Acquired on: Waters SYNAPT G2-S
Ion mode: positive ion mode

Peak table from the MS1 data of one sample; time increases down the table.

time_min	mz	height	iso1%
4.46	514.533	2.0e3	-
4.46	240.268	1.2e3	-
4.46	159.113	1.2e3	-
4.46	268.300	9.7e2	30
4.46	284.331	9.3e2	22
4.46	772.230	7.9e2	77
4.46	341.105	7.4e2	23
4.46	550.626	6.1e2	-
4.47	326.087	7.7e2	-
4.47	305.302	6.8e2	-
4.49	168.150	1.5e3	-
4.49	362.368	1.1e3	-
4.49	196.083	8.7e2	-
4.49	211.144	7.6e2	-
4.49	611.182	6.6e2	-
4.49	149.021	6.1e2	-
4.49	833.239	5.3e2	-
4.49	615.401	5.3e2	57
4.51	273.075	1.5e3	-
4.52	458.471	2.1e3	-
4.52	684.202	1.7e3	51
4.52	758.218	1.0e3	-
4.52	254.149	6.7e2	-
4.52	197.128	6.2e2	-
4.52	183.112	5.7e2	-
4.52	213.123	5.5e2	-
4.52	834.237	5.4e2	-
4.52	283.123	5.1e2	-
4.52	307.201	5.1e2	-
4.52	487.504	5.1e2	-
4.54	206.117	1.3e3	-
4.54	832.237	9.0e2	-
4.54	515.537	8.7e2	-
4.54	305.186	7.3e2	-
4.54	760.221	5.7e2	-
4.54	231.113	5.4e2	-
4.56	100.075	6.8e2	-
4.58	486.501	1.3e3	-
4.58	759.215	7.0e2	72
4.58	226.143	6.9e2	-
4.58	186.112	5.8e2	-
4.58	111.055	5.7e2	-
4.60	174.112	2.4e3	16
4.60	160.038	2.2e3	-
4.60	303.070	2.0e3	-
4.60	239.139	1.9e3	-
4.60	325.052	1.9e3	-
4.60	212.103	1.7e3	-
4.60	133.076	1.6e3	15
4.60	319.201	1.5e3	17
4.60	141.066	1.3e3	-
4.60	241.154	1.1e3	-
4.60	355.263	9.1e2	29
4.60	136.039	8.9e2	-
4.60	120.044	7.5e2	-
4.60	133.031	6.0e2	-
4.60	157.060	5.9e2	-
4.60	327.169	5.3e2	-
4.62	116.047	1.5e3	-
4.62	363.009	8.1e2	-
4.62	204.123	7.7e2	-
4.62	237.160	7.4e2	-
4.64	341.026	2.1e3	12
4.64	240.269	1.3e3	21
4.64	134.019	9.7e2	-
4.64	459.473	6.4e2	-
4.64	483.136	6.3e2	-
4.64	225.123	5.2e2	-
4.66	198.052	2.5e3	-
4.66	444.162	1.2e3	31
4.66	362.987	8.5e2	-
4.66	212.069	7.1e2	-
4.66	779.153	6.5e2	-
4.66	366.902	6.0e2	-
4.66	268.113	5.9e2	-
4.66	164.995	5.7e2	-
4.67	225.970	2.7e3	15
4.67	203.931	1.6e3	-
4.67	617.876	1.4e3	-
4.67	323.948	1.1e3	-
4.67	702.840	1.1e3	22
4.67	212.956	1.0e3	-
4.67	178.873	8.7e2	-
4.67	372.829	6.4e2	-
4.67	218.943	6.3e2	-
4.67	404.998	6.3e2	-
4.67	250.983	6.2e2	-
4.67	514.872	6.1e2	-
4.67	604.866	6.1e2	-
4.67	470.804	6.0e2	-
4.67	283.974	5.9e2	-
4.67	708.824	5.9e2	-
4.69	715.854	2.3e3	23
4.69	764.736	1.6e3	19
4.69	610.849	1.4e3	-
4.69	301.908	1.4e3	-
4.69	316.920	1.1e3	-
4.69	568.782	1.0e3	-
4.69	421.923	9.8e2	-
4.69	348.977	9.2e2	-
4.69	288.015	8.9e2	-
4.69	800.726	8.1e2	-
4.69	414.896	7.4e2	-
4.69	612.848	7.2e2	-
4.69	504.800	6.6e2	-
4.69	604.776	6.1e2	-
4.71	666.759	1.5e3	-
4.71	296.029	1.1e3	-
4.71	791.795	1.0e3	-
4.71	806.803	8.3e2	-
4.71	604.858	8.0e2	-
4.71	602.777	7.9e2	-
4.71	700.751	5.9e2	-
4.71	614.805	5.6e2	-
4.71	126.037	5.2e2	-
4.72	512.873	1.3e3	-
4.72	798.728	7.9e2	-
4.74	694.817	8.3e2	-
4.74	318.878	5.2e2	-
4.76	808.762	5.5e2	-
4.76	810.756	5.4e2	-
4.78	612.807	9.3e2	-
4.78	798.719	5.1e2	-
4.79	729.801	9.4e2	-
4.79	399.888	7.2e2	-
4.79	506.799	5.9e2	-
4.83	533.847	2.1e3	-
4.83	482.118	1.8e3	30
4.83	669.865	6.3e2	-
4.84	346.879	1.1e3	-
4.84	730.797	1.0e3	-
4.87	514.830	9.8e2	-
4.89	238.914	2.5e3	-
4.89	534.842	2.1e3	-
4.91	140.936	8.1e2	-
4.92	662.790	6.9e2	-
4.94	789.793	1.9e3	-
4.94	399.884	1.7e3	-
4.94	692.821	1.5e3	-
4.94	695.813	1.5e3	-
4.94	316.920	1.2e3	-
4.94	597.836	8.2e2	-
4.94	668.753	8.1e2	-
4.94	237.988	6.5e2	-
4.94	286.924	5.7e2	-
4.96	301.908	1.7e3	-
4.96	756.809	1.6e3	-
4.96	451.112	9.6e2	-
4.96	658.835	8.7e2	-
4.96	178.873	8.5e2	-
4.96	307.045	8.0e2	-
4.96	341.025	7.4e2	-
4.96	216.978	7.3e2	-
4.96	758.812	7.2e2	-
4.96	660.833	6.6e2	-
4.96	375.935	6.3e2	-
4.96	392.907	5.7e2	-
4.96	562.854	5.6e2	-
4.98	212.068	1.9e3	-
4.98	560.856	1.4e3	-
4.98	179.982	1.1e3	-
4.98	462.880	1.1e3	-
4.98	174.112	7.8e2	-
4.98	199.055	6.8e2	-
4.98	465.091	6.7e2	-
4.98	250.983	6.1e2	-
4.99	137.071	6.3e2	-
4.99	625.849	6.0e2	-
5.01	293.030	1.2e3	-
5.01	200.051	9.8e2	-
5.01	465.066	6.1e2	-
5.03	287.054	6.0e2	-
5.03	337.091	5.4e2	-
5.03	196.073	5.2e2	-
5.04	182.058	2.9e3	-
5.04	458.471	1.6e3	-
5.04	279.110	8.8e2	-
5.04	250.035	7.5e2	-
5.04	284.331	7.3e2	21
5.06	239.139	1.9e3	-
5.06	514.533	1.5e3	-
5.06	242.079	8.4e2	-
5.06	705.131	7.2e2	-
5.08	690.843	1.2e3	13
5.08	780.150	1.0e3	-
5.08	212.079	9.7e2	-
5.08	240.268	9.0e2	-
5.08	529.871	8.1e2	-
5.10	348.929	2.2e3	-
5.10	304.300	2.1e3	-
5.10	527.873	1.8e3	-
5.10	779.149	1.2e3	-
5.10	205.998	1.1e3	-
5.10	674.870	9.4e2	-
5.10	486.502	9.4e2	-
5.10	206.044	8.2e2	-
5.10	472.142	7.3e2	-
5.10	485.048	7.1e2	-
5.10	375.098	6.8e2	-
5.10	676.867	5.9e2	-
